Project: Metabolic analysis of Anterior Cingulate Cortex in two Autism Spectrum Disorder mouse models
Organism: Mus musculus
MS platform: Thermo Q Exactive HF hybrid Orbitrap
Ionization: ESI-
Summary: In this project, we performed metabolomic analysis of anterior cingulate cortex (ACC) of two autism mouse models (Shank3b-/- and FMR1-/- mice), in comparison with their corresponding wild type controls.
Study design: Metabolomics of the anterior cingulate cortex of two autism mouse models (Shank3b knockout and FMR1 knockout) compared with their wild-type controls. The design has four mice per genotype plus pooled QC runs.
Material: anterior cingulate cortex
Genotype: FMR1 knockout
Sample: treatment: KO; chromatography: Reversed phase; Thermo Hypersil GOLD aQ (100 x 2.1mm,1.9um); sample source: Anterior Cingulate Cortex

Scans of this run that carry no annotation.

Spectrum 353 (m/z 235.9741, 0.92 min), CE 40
59.014[100] / 191.985[8] / 208.951[3] / 235.974[5]

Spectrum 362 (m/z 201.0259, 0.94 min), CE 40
59.014[100] / 157.036[6] / 158.894[4] / 159.016[3] / 159.895[5]
201.026[13]

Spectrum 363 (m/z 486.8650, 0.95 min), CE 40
69.800[98] / 74.772[82] / 79.005[93] / 95.701[88] / 101.198[91]
109.302[97] / 132.945[94] / 189.182[100]

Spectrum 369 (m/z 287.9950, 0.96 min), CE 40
59.014[100] / 68.986[10] / 101.001[10] / 227.137[10]

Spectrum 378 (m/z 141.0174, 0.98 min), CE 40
52.633[9] / 59.014[100] / 65.993[9] / 67.819[12] / 74.747[8]
78.780[9]

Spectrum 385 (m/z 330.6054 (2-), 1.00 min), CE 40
50.920[62] / 52.728[58] / 128.036[100] / 136.069[69] / 143.502[78]
500.836[74] / 530.800[68] / 555.625[73]

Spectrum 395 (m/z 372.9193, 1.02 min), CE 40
59.014[100] / 70.009[14] / 209.822[15] / 216.142[15] / 236.973[17]
287.308[18]

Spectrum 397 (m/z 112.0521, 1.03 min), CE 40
58.323[2] / 60.284[2] / 66.036[3] / 112.052[100]

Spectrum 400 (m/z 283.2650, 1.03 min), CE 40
70.815[1] / 283.265[100]

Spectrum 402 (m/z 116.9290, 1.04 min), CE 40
99.926[33] / 100.926[1] / 116.929[100]

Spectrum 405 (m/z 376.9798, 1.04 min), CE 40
53.007[44] / 80.964[48] / 96.970[62] / 116.927[47] / 201.026[86]
302.282[100]

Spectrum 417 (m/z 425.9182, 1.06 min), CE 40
78.959[41] / 217.859[57] / 233.853[28] / 275.863[100] / 293.876[59]
302.270[21] / 305.878[23] / 358.103[21] / 400.947[21] / 410.357[28]

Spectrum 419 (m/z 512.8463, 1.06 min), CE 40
85.894[55] / 203.811[68] / 302.274[98] / 302.310[100] / 451.969[68]

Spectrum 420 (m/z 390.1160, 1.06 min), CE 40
73.074[34] / 78.959[48] / 96.970[38] / 127.053[40] / 128.036[100]
142.961[33] / 211.767[33] / 311.313[33] / 329.660[37] / 390.114[47]

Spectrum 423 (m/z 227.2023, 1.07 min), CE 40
78.959[22] / 227.202[100]

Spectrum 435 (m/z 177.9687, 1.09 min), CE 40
59.014[100] / 78.959[15] / 90.924[3] / 91.932[3] / 151.953[3]

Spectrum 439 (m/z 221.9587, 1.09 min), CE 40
51.898[14] / 59.014[100] / 78.959[32] / 177.969[54]

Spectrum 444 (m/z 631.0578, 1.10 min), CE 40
60.054[32] / 63.053[32] / 91.070[31] / 109.070[34] / 237.037[36]
302.292[93] / 517.393[36] / 595.036[100]

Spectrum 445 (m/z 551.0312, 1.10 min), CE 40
90.934[100] / 92.937[56] / 100.942[59] / 158.063[60] / 302.301[66]
347.028[54] / 349.901[57] / 377.020[52] / 468.755[61] / 493.373[54]

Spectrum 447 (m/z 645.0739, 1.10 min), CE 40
50.277[82] / 58.343[90] / 84.137[88] / 89.153[95] / 90.692[98]
128.710[100] / 418.338[90]

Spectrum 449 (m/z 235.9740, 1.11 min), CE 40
59.014[100] / 191.985[8] / 208.951[3] / 235.974[4]

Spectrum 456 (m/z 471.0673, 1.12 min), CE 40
50.348[37] / 64.915[37] / 65.176[36] / 78.959[100] / 114.176[42]
281.842[44] / 412.535[48]

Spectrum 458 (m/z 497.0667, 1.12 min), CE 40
110.841[79] / 128.036[100] / 203.211[74] / 205.041[79]

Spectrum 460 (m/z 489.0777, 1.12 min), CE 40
51.085[23] / 78.959[100] / 87.318[27] / 96.970[98] / 100.648[26]
107.192[25] / 126.594[27] / 148.239[25] / 249.664[27]

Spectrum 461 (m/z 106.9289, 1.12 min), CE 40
89.926[100] / 90.924[11]

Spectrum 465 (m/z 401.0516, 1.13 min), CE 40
78.959[16] / 96.960[100] / 137.110[2] / 248.926[2] / 249.041[2]
266.935[3] / 310.926[3] / 314.834[2] / 329.011[3]

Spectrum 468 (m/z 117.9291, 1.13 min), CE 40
55.440[3] / 64.448[3] / 86.749[3] / 100.926[34] / 117.929[100]

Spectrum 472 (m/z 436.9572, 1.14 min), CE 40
78.959[100] / 84.605[51] / 99.194[47] / 302.298[49] / 324.479[51]

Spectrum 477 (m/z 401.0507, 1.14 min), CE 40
78.959[19] / 96.960[100] / 137.907[4] / 248.925[4] / 249.043[7]
277.038[5] / 302.296[6] / 310.924[4] / 329.009[7] / 338.994[5]

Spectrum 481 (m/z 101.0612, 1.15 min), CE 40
91.927[3] / 101.061[100]

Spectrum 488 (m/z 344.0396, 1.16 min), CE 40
78.959[100] / 88.041[42] / 96.969[16] / 168.920[24] / 174.041[70]
175.044[32] / 240.906[56] / 264.920[35] / 282.931[70] / 302.304[24]

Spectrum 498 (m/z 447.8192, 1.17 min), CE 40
78.959[51] / 99.926[35] / 167.045[20] / 233.854[43] / 236.066[20]
251.865[32] / 313.819[84] / 326.043[29] / 331.831[100] / 349.842[50]

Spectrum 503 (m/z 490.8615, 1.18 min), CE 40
72.970[16] / 78.959[100] / 96.970[50] / 124.008[35] / 152.167[19]
194.089[19] / 194.778[19] / 271.263[17] / 304.025[16]

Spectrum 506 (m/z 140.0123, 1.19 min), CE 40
59.014[8] / 78.959[100] / 140.012[2]

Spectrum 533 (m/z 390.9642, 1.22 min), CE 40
78.959[4] / 79.957[5] / 96.970[2] / 124.008[100] / 154.012[4]
168.028[6] / 184.003[2] / 227.945[3] / 243.967[9] / 271.005[13]

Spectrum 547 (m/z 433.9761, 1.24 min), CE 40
78.959[4] / 79.958[6] / 89.024[5] / 124.008[100] / 145.062[4]
271.004[20] / 320.167[2] / 374.036[3] / 397.669[3]

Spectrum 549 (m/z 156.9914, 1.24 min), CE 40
59.014[100] / 78.959[2] / 89.025[23] / 96.970[5]

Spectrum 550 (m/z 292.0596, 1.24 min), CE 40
79.958[9] / 124.008[100] / 145.062[7] / 292.059[4]

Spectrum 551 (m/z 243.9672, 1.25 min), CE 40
78.959[7] / 79.958[10] / 88.041[4] / 96.970[4] / 99.926[8]
124.008[100] / 132.031[13] / 168.028[5] / 243.968[3]

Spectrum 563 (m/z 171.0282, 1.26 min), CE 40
89.025[100]

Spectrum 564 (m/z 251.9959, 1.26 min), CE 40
78.959[3] / 79.958[11] / 89.025[7] / 124.008[100] / 140.012[2]
154.013[8]

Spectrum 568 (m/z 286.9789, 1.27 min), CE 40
78.959[3] / 79.958[13] / 121.916[2] / 124.008[100]

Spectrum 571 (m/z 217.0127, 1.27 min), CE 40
89.025[100]

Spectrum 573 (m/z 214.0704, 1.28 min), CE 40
78.959[10] / 89.025[100] / 102.056[5] / 145.063[3] / 214.071[2]

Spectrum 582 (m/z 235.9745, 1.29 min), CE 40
59.014[100] / 79.958[4] / 124.008[45] / 154.013[2] / 191.985[9]
208.951[3] / 235.974[5]

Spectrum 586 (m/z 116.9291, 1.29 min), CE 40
99.926[31] / 100.927[1] / 116.929[100]

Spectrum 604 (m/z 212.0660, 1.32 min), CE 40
88.041[100] / 112.052[2] / 130.063[25]

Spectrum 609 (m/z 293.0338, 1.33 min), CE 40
78.960[4] / 79.958[10] / 88.041[18] / 124.008[100] / 130.063[6]
140.013[2]

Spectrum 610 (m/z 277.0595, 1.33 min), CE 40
79.958[9] / 88.041[6] / 124.008[100] / 235.037[3] / 277.061[3]

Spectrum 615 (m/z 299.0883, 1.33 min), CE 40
88.041[100] / 112.052[2] / 128.036[2] / 130.063[38]

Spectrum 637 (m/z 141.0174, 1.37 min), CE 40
59.014[100]

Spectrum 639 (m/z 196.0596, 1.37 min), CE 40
59.014[4] / 71.014[3] / 114.056[100] / 128.036[5]

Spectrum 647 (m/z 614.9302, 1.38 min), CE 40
59.014[95] / 141.017[100] / 156.991[8] / 202.789[5] / 223.021[14]
238.996[8] / 240.874[5] / 320.996[8]

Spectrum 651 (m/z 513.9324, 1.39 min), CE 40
59.014[100] / 141.017[34] / 191.985[9] / 235.974[83] / 302.273[5]
302.306[6] / 314.824[5] / 317.978[13] / 352.115[5]

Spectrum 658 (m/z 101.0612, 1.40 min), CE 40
57.034[4] / 101.061[100]

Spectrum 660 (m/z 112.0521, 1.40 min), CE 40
52.953[1] / 112.052[100]

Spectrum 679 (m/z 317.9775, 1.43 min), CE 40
59.014[100] / 141.018[5] / 191.984[11] / 208.951[3] / 235.974[55]
302.281[2]

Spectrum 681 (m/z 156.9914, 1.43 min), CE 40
59.014[100]

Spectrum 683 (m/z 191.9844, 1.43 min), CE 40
59.014[100] / 62.913[2] / 80.038[2] / 81.046[2] / 107.927[6]

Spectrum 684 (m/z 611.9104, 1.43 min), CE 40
52.029[22] / 59.014[100] / 141.018[27] / 220.098[22] / 235.975[72]
298.159[19] / 302.293[40] / 317.975[24]
